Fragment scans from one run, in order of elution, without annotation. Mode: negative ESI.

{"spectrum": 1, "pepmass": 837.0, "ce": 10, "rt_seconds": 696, "mz": [301.0, 334.9, 420.9, 465.1, 492.9, 516.9, 525.0, 530.8, 543.0, 562.9, 572.9, 596.9, 736.9, 837.3], "intensity": [53, 31, 35, 42, 37, 37, 30, 38, 58, 33, 38, 31, 50, 100]}

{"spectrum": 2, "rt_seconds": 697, "mz": [335.7, 358.9, 392.2, 405.2, 419.5, 511.9, 536.0, 600.9, 712.8, 733.0, 747.9, 762.8, 774.7, 850.8], "intensity": [10, 13, 7, 2, 2, 3, 3, 3, 3, 4, 27, 100, 3, 9]}

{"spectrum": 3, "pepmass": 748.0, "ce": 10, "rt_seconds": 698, "mz": [153.0, 255.2, 256.3, 281.3, 282.2, 282.4, 391.2, 392.2, 418.3, 436.3, 465.2, 483.2, 484.2, 747.8], "intensity": [20, 56, 15, 100, 44, 16, 66, 63, 13, 16, 56, 14, 84, 37]}

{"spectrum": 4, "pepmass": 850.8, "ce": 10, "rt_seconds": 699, "mz": [255.3, 283.3, 327.2, 327.6, 337.2, 377.0, 409.0, 462.2, 480.2, 588.9, 614.9, 625.0, 646.9, 790.4], "intensity": [48, 26, 95, 31, 49, 26, 28, 34, 100, 38, 28, 38, 28, 79]}

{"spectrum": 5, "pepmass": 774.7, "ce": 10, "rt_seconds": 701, "mz": [251.2, 281.2, 282.3, 361.0, 377.0, 417.2, 473.0, 480.2, 531.0, 550.9, 570.9, 648.9, 714.4, 774.4], "intensity": [11, 58, 17, 11, 13, 30, 10, 19, 26, 17, 10, 12, 42, 100]}

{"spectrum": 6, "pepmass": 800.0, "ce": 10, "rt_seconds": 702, "mz": [332.0, 400.0, 434.0, 449.1, 475.9, 480.0, 506.2, 544.0, 555.9, 595.9, 657.8, 719.8, 740.4, 760.0], "intensity": [13, 19, 13, 52, 32, 48, 23, 10, 13, 10, 81, 26, 100, 29]}

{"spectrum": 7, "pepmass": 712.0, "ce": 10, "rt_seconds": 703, "mz": [251.2, 354.9, 421.9, 447.9, 468.0, 508.0, 536.0, 547.9, 567.9, 611.8, 631.9, 671.9, 691.9, 711.9], "intensity": [23, 18, 20, 31, 23, 33, 22, 22, 27, 20, 34, 25, 19, 100]}

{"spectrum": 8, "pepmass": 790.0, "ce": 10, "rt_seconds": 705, "mz": [331.2, 391.9, 438.0, 478.1, 480.1, 506.0, 540.0, 546.0, 556.0, 601.8, 617.0, 617.9, 684.0, 789.8], "intensity": [50, 50, 75, 50, 88, 42, 88, 54, 46, 100, 46, 42, 42, 62]}

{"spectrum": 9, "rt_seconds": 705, "mz": [302.6, 358.9, 380.2, 390.8, 405.8, 485.0, 602.5, 687.0, 744.5, 747.6, 763.5, 774.9, 827.4, 852.6], "intensity": [64, 100, 42, 21, 31, 54, 20, 20, 27, 39, 29, 89, 35, 30]}

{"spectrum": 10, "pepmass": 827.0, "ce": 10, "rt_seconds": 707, "mz": [303.3, 304.2, 305.5, 351.1, 453.0, 522.9, 536.9, 575.1, 642.9, 662.9, 666.9, 766.4, 767.4, 826.9], "intensity": [100, 22, 14, 26, 14, 20, 26, 17, 18, 16, 15, 23, 31, 36]}

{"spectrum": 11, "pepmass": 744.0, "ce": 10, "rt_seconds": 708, "mz": [281.3, 367.0, 369.9, 398.0, 452.0, 470.0, 499.9, 508.1, 559.9, 663.9, 683.9, 703.9, 743.8, 744.3], "intensity": [64, 41, 48, 54, 39, 48, 45, 48, 68, 100, 62, 57, 66, 89]}

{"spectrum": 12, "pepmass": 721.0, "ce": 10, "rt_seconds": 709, "mz": [303.0, 377.1, 458.9, 476.9, 496.9, 517.0, 518.9, 572.9, 580.9, 596.9, 620.9, 660.9, 700.9, 720.9], "intensity": [31, 39, 50, 42, 66, 67, 36, 37, 39, 34, 51, 38, 37, 100]}

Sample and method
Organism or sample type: Mus musculus
Acquired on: ABI Sciex 5500 QTrap
Preparation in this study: Lens homogenized in PBS, chloroform/methanol extraction with NaCl phase separation, dried organic phase reconstituted in chloroform/methanol; reversed-phase C18 LC, negative mode on ABI Sciex 5500 QTrap (EMS with IDA, precursor scans).
Sample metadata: material: embryonic eye lens; genotype: Gpx4 knockout; method: precursor scan 255, negative mode, C18; time: embryonic day 18.5; chromatography: Reversed phase; Thermo Accucore C18 (100 x 4.6mm, 2um)
Project: Deficiency in glutathione peroxidase 4 (GPX4) results in abnormal lens development and newborn cataract
